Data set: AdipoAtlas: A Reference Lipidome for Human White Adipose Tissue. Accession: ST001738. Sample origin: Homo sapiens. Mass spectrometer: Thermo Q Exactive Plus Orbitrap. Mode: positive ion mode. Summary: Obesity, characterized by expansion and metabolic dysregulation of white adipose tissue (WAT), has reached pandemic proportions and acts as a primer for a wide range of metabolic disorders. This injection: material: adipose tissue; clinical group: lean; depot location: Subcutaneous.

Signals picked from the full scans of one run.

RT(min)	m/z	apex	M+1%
34.05	214.085	2.3e6	-
34.05	118.087	1.8e6	-
34.09	144.982	1.4e7	-
34.09	214.084	2.6e6	-
34.10	103.956	4.0e6	-
34.10	144.982	1.4e7	-
34.10	214.095	2.0e6	-
34.13	158.027	2.6e7	-
34.13	144.982	1.4e7	-
34.15	177.055	2.3e6	-
34.16	199.189	2.0e6	-
34.16	149.023	3.5e6	-
34.24	141.000	7.6e6	-
34.25	177.055	2.2e6	-
34.27	214.085	2.1e6	-
34.32	212.074	2.2e6	-
34.33	103.956	3.9e6	-
34.33	214.084	2.4e6	-
34.35	144.982	1.5e7	-
34.38	214.095	2.4e6	9
34.39	149.023	3.3e6	-
34.39	199.189	1.9e6	8
34.41	159.030	1.8e6	-
34.42	146.980	7.3e6	-
34.42	164.013	2.2e6	-
34.44	214.084	2.3e6	-
34.45	141.000	7.7e6	-
34.46	125.986	1.9e6	5
34.48	177.055	2.4e6	-
34.49	158.027	2.7e7	-
34.49	141.000	8.2e6	-
34.52	146.980	6.6e6	-
34.52	103.956	3.7e6	-
34.56	105.954	1.8e6	-
34.60	149.023	3.4e6	-
34.61	103.956	4.4e6	3
34.62	216.085	1.4e7	-
34.62	214.084	2.4e6	-
34.64	158.027	2.6e7	7
34.65	177.055	2.2e6	-
34.66	144.982	1.5e7	-
34.66	146.980	6.9e6	-
34.66	103.956	4.0e6	-
34.67	125.986	1.7e6	-
34.72	199.189	2.1e6	5
34.73	214.085	2.1e6	-
34.73	103.956	4.3e6	-
34.73	105.954	1.8e6	-
34.77	125.986	1.7e6	-
34.79	159.030	1.8e6	-
34.80	144.982	1.6e7	-
34.80	149.023	3.5e6	-
34.80	214.095	2.3e6	-
34.81	158.027	2.5e7	-
34.81	217.089	1.8e6	-
34.82	214.085	2.5e6	-
34.83	105.954	1.9e6	-
34.86	214.085	2.2e6	-
34.86	164.013	2.0e6	-
34.88	100.076	4.1e6	-
34.89	141.000	7.5e6	-
34.93	103.956	3.7e6	-
34.93	214.084	2.3e6	-
34.96	141.000	7.6e6	-
34.97	149.023	3.4e6	-
34.97	199.189	2.0e6	5
34.98	103.956	3.6e6	-
34.99	141.000	7.6e6	-
35.00	158.027	2.5e7	-
35.00	105.954	1.8e6	-
35.01	214.085	2.1e6	-
35.02	158.027	2.6e7	-
35.03	144.982	1.5e7	-
35.05	118.087	1.8e6	-
35.10	149.023	3.6e6	-
35.11	158.027	2.7e7	7
35.11	199.189	2.1e6	-
35.16	144.982	1.6e7	-
35.16	141.000	7.8e6	-
35.16	146.980	7.2e6	-
35.17	105.954	1.8e6	-
35.19	145.017	2.3e6	-
35.20	212.074	2.2e6	-
35.20	125.986	1.9e6	-
35.23	105.954	1.8e6	-
35.24	158.027	2.5e7	-
35.24	216.085	1.4e7	-
35.24	141.000	8.1e6	-
35.25	144.982	1.5e7	-
35.26	214.084	2.4e6	-
35.29	144.982	1.5e7	-
35.29	214.095	2.4e6	10
35.29	212.074	2.0e6	-
35.29	105.954	1.9e6	-
35.31	118.087	1.7e6	-
35.31	149.023	3.4e6	-
35.44	214.085	2.5e6	-
35.44	177.055	2.1e6	-
35.45	149.023	3.5e6	-
35.47	144.982	1.6e7	-
